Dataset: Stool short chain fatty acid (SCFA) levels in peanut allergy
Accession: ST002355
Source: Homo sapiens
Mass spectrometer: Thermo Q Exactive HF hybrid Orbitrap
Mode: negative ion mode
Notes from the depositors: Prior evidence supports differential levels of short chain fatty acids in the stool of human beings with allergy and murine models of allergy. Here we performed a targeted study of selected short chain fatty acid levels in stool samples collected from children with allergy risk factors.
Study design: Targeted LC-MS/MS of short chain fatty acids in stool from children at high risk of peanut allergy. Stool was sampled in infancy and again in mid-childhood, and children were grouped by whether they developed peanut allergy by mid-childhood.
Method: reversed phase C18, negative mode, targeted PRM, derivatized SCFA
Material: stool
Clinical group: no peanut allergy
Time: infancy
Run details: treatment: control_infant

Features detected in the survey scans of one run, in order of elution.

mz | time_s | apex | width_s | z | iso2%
307.8566 | 244 | 3.8e5 | 4 | - | -
173.9257 | 244 | 3.6e5 | 3 | - | -
184.9155 | 244 | 3.1e5 | 5 | - | -
261.8514 | 244 | 2.3e5 | 3 | 1 | -
290.8543 | 244 | 1.6e5 | 3 | 1 | -
375.8441 | 244 | 1.5e5 | 4 | - | -
338.8596 | 244 | 1.4e5 | 4 | - | -
216.8536 | 244 | 1.1e5 | 2 | - | -
246.8867 | 244 | 1.0e5 | 4 | - | -
252.9038 | 244 | 9.8e4 | 5 | - | -
257.8569 | 244 | 9.8e4 | 4 | - | -
329.8390 | 244 | 8.8e4 | 3 | 1 | -
358.8419 | 244 | 7.8e4 | 3 | - | -
324.8593 | 244 | 6.9e4 | 10 | - | -
199.8994 | 244 | 6.5e4 | 8 | - | -
218.8537 | 244 | 6.3e4 | 3 | - | -
406.8474 | 244 | 6.0e4 | 4 | - | -
264.8597 | 244 | 4.9e4 | 3 | - | -
340.8550 | 244 | 4.7e4 | 4 | - | -
174.9259 | 244 | 4.3e4 | 2 | - | -
310.8649 | 244 | 4.3e4 | 4 | - | -
256.8468 | 244 | 4.1e4 | 2 | - | -
207.9310 | 244 | 2.4e6 | 25 | 1 | 2
192.9285 | 244 | 1.2e6 | 9 | 1 | 41
231.9318 | 244 | 9.4e5 | 9 | - | -
225.8973 | 244 | 4.0e5 | 22 | 1 | 33
215.8684 | 244 | 3.3e5 | 15 | - | -
352.8543 | 244 | 3.1e5 | 23 | 1 | -
299.9196 | 244 | 2.6e5 | 11 | - | -
233.9310 | 244 | 2.4e5 | 70 | - | -
197.9021 | 244 | 2.2e5 | 10 | - | -
217.8655 | 244 | 2.2e5 | 14 | - | -
309.8569 | 244 | 1.9e5 | 5 | - | -
205.9357 | 244 | 1.6e5 | 22 | - | -
189.9312 | 244 | 1.5e5 | 10 | - | -
179.9358 | 244 | 1.5e5 | 22 | - | -
362.8761 | 244 | 1.2e5 | 9 | 1 | -
232.9320 | 244 | 1.1e5 | 8 | - | -
163.8967 | 244 | 8.7e4 | 3 | - | -
247.9240 | 244 | 8.2e4 | 23 | - | -
187.8732 | 244 | 7.8e4 | 9 | - | -
187.9415 | 244 | 7.3e4 | 10 | - | -
311.8524 | 244 | 7.1e4 | 7 | - | -
355.8625 | 244 | 7.0e4 | 6 | - | -
189.9208 | 244 | 6.2e4 | 4 | - | -
390.8751 | 244 | 5.8e4 | 15 | - | -
356.8312 | 244 | 5.7e4 | 22 | - | -
229.9373 | 244 | 5.6e4 | 7 | - | -
443.8316 | 244 | 5.5e4 | 5 | - | -
323.8731 | 244 | 5.3e4 | 4 | - | -
340.8601 | 244 | 5.2e4 | 4 | - | -
332.8473 | 244 | 4.3e4 | 3 | - | -
342.8557 | 244 | 4.3e4 | 4 | - | -
174.8867 | 244 | 4.2e4 | 5 | - | -
209.9188 | 244 | 4.1e4 | 10 | - | -
224.9214 | 244 | 4.1e4 | 23 | - | -
185.9157 | 244 | 3.8e4 | 4 | - | -
314.8746 | 244 | 3.7e4 | 4 | - | -
197.9228 | 244 | 3.5e4 | 14 | - | -
320.8914 | 244 | 3.4e4 | 4 | - | -
379.8400 | 244 | 3.3e4 | 9 | - | -
260.9167 | 245 | 4.7e5 | 14 | 1 | 39
239.9032 | 245 | 1.2e5 | 57 | - | -
377.8444 | 245 | 9.6e4 | 7 | - | -
330.8997 | 245 | 6.9e4 | 18 | - | -
271.9215 | 245 | 6.3e4 | 44 | - | -
253.9554 | 245 | 6.2e4 | 46 | - | -
221.9028 | 245 | 5.9e4 | 9 | - | -
208.9314 | 245 | 5.4e4 | 23 | - | -
339.9126 | 245 | 5.2e4 | 9 | - | -
350.8589 | 245 | 4.6e4 | 12 | - | -
445.8321 | 245 | 4.4e4 | 9 | - | -
333.8949 | 245 | 3.8e4 | 8 | - | -
366.8704 | 245 | 3.6e4 | 10 | - | -
322.8873 | 245 | 1.0e5 | 15 | - | -
257.9193 | 245 | 5.1e4 | 10 | - | -
203.9366 | 245 | 2.3e5 | 9 | - | -
396.8918 | 245 | 6.3e4 | 15 | - | -
196.9216 | 245 | 6.3e4 | 9 | - | -
219.8625 | 245 | 3.5e4 | 9 | - | -
209.9267 | 245 | 1.6e5 | 24 | - | -
420.8420 | 245 | 1.3e5 | 24 | - | -
237.9304 | 245 | 5.9e4 | 76 | - | -
182.8996 | 245 | 5.4e4 | 12 | - | -
189.8704 | 245 | 5.0e4 | 9 | - | -
324.8828 | 245 | 4.6e4 | 15 | - | -
334.8811 | 245 | 4.5e4 | 8 | 1 | -
181.9315 | 245 | 4.0e4 | 23 | - | -
367.9071 | 245 | 3.5e4 | 12 | - | -
157.8623 | 245 | 3.3e4 | 9 | - | -
207.8366 | 246 | 1.1e5 | 22 | - | -
348.8597 | 246 | 7.5e4 | 10 | - | -
416.8475 | 246 | 6.5e4 | 11 | 1 | -
236.9296 | 246 | 1.4e5 | 70 | - | -
424.8190 | 246 | 3.8e4 | 21 | - | -
285.9090 | 246 | 4.0e5 | 77 | - | -
281.9505 | 246 | 3.2e5 | 85 | 1 | -
275.9190 | 246 | 2.8e5 | 54 | - | -
328.9042 | 246 | 1.8e5 | 18 | - | -
241.8827 | 246 | 7.7e4 | 38 | - | -
236.9266 | 246 | 7.7e4 | 59 | - | -
235.9443 | 246 | 7.3e4 | 60 | - | -
343.9066 | 246 | 7.1e4 | 31 | - | -
320.8648 | 246 | 5.8e4 | 10 | - | -
359.8717 | 246 | 5.4e4 | 29 | - | -
488.8295 | 246 | 4.6e4 | 36 | - | -
337.8896 | 246 | 3.4e4 | 24 | - | -
309.8705 | 246 | 3.3e4 | 24 | - | -
300.9192 | 246 | 3.2e4 | 8 | - | -
275.8801 | 246 | 6.4e4 | 47 | - | -
392.8470 | 246 | 3.7e4 | 12 | - | -
232.0035 | 247 | 1.8e5 | 6 | 1 | -
335.8916 | 247 | 4.8e4 | 63 | - | -
349.9381 | 247 | 7.3e4 | 84 | - | -
331.9330 | 247 | 6.1e4 | 83 | - | -
307.8911 | 248 | 3.2e4 | 25 | - | -
291.8842 | 248 | 5.3e4 | 31 | - | -
205.8395 | 248 | 1.2e5 | 22 | - | -
257.9140 | 248 | 9.3e4 | 38 | - | -
303.9141 | 248 | 5.5e5 | 84 | - | -
301.9187 | 248 | 4.4e4 | 52 | - | -
265.8903 | 248 | 3.7e4 | 49 | - | -
427.8591 | 249 | 3.6e4 | 24 | - | -
365.8840 | 250 | 1.2e5 | 84 | - | -
361.8729 | 250 | 3.7e4 | 66 | - | -
353.8966 | 250 | 1.5e5 | 85 | - | -
252.9166 | 250 | 6.7e4 | 59 | - | -
371.9016 | 250 | 2.8e5 | 84 | - | -
325.9016 | 250 | 3.9e4 | 25 | - | -
421.8844 | 250 | 6.8e4 | 83 | - | -
250.8877 | 250 | 4.2e4 | 17 | - | -
297.9013 | 250 | 4.2e4 | 75 | - | -
226.9180 | 251 | 4.6e4 | 86 | - | -
323.1115 | 252 | 6.1e4 | 4 | 1 | -
233.9469 | 253 | 5.3e4 | 39 | - | -
172.9408 | 254 | 3.2e4 | 85 | - | -
215.0098 | 255 | 4.3e4 | 3 | - | -
312.0843 | 255 | 3.7e4 | 18 | - | -
238.9317 | 256 | 8.6e4 | 37 | - | -
375.8786 | 256 | 3.7e4 | 78 | - | -
186.9291 | 257 | 4.5e4 | 84 | - | -
182.9212 | 260 | 3.3e4 | 4 | - | -
197.9629 | 261 | 7.2e4 | 98 | - | -
157.0111 | 261 | 1.8e5 | 83 | - | -
350.1477 | 265 | 4.1e4 | 4 | - | -
205.9357 | 265 | 7.9e4 | 3 | - | -
226.9974 | 265 | 5.2e4 | 3 | - | -
378.0926 | 266 | 4.3e5 | 5 | 1 | -
455.0279 | 266 | 1.3e5 | 4 | 1 | -
408.0727 | 266 | 5.5e4 | 5 | - | -
154.9954 | 266 | 3.7e4 | 83 | - | -
310.1050 | 266 | 6.3e6 | 5 | 1 | 1
424.0983 | 266 | 5.6e5 | 4 | 1 | 2
356.1106 | 266 | 3.9e5 | 5 | 1 | -
346.0817 | 266 | 3.5e5 | 5 | 1 | 34
311.1025 | 266 | 7.0e4 | 4 | - | -
440.0632 | 266 | 5.5e4 | 4 | - | -
373.1008 | 267 | 2.6e5 | 5 | 1 | -
486.0689 | 267 | 5.0e4 | 5 | - | -
446.0803 | 267 | 8.4e4 | 5 | 1 | -
414.0695 | 267 | 8.1e4 | 5 | 1 | 33
492.0858 | 267 | 7.1e4 | 5 | 1 | -
224.9993 | 270 | 4.7e4 | 81 | - | -
209.9267 | 271 | 1.3e5 | 63 | - | -
182.9212 | 271 | 3.5e4 | 30 | - | -
326.1000 | 271 | 1.9e5 | 4 | 1 | -
205.9357 | 272 | 8.1e4 | 30 | - | -
205.8395 | 272 | 7.1e4 | 15 | - | -
178.9773 | 272 | 1.0e5 | 71 | - | -
178.9485 | 272 | 6.8e4 | 56 | - | -
218.9823 | 272 | 5.7e4 | 64 | - | -
433.8717 | 272 | 5.4e4 | 84 | - | -
180.9231 | 274 | 9.9e4 | 26 | - | -
215.0097 | 276 | 4.7e4 | 2 | - | -
470.2529 | 276 | 3.3e4 | 3 | 1 | -
226.9974 | 277 | 5.8e4 | 18 | - | -
326.0635 | 279 | 5.9e4 | 4 | - | -
215.0098 | 281 | 5.8e4 | 3 | - | -
180.9231 | 282 | 9.1e4 | 15 | - | -
425.1325 | 282 | 7.4e4 | 3 | 1 | -
254.0977 | 282 | 8.0e4 | 4 | 1 | -
251.0789 | 283 | 6.5e4 | 4 | - | -
210.0519 | 284 | 7.4e4 | 4 | 1 | -
224.0677 | 289 | 2.4e5 | 4 | 1 | -
238.9318 | 290 | 8.3e4 | 16 | - | -
394.0568 | 292 | 4.1e4 | 6 | - | -
215.8684 | 293 | 6.5e4 | 24 | - | -
215.0097 | 293 | 4.7e4 | 1 | - | -
295.1052 | 296 | 3.8e4 | 4 | - | -
205.9357 | 297 | 6.5e4 | 13 | - | -
180.9231 | 300 | 8.4e4 | 28 | - | -
254.9173 | 300 | 4.0e4 | 136 | 1 | -
226.9974 | 300 | 5.6e4 | 24 | - | -
326.0636 | 309 | 8.4e4 | 4 | 1 | -
399.0542 | 310 | 8.6e4 | 3 | 1 | -
263.0790 | 310 | 2.7e6 | 4 | 1 | 1
331.0667 | 310 | 2.9e5 | 3 | 1 | -
408.0019 | 310 | 4.7e4 | 4 | 1 | -
360.9782 | 310 | 4.1e4 | 4 | 1 | 72
326.0748 | 311 | 1.3e5 | 4 | 1 | -
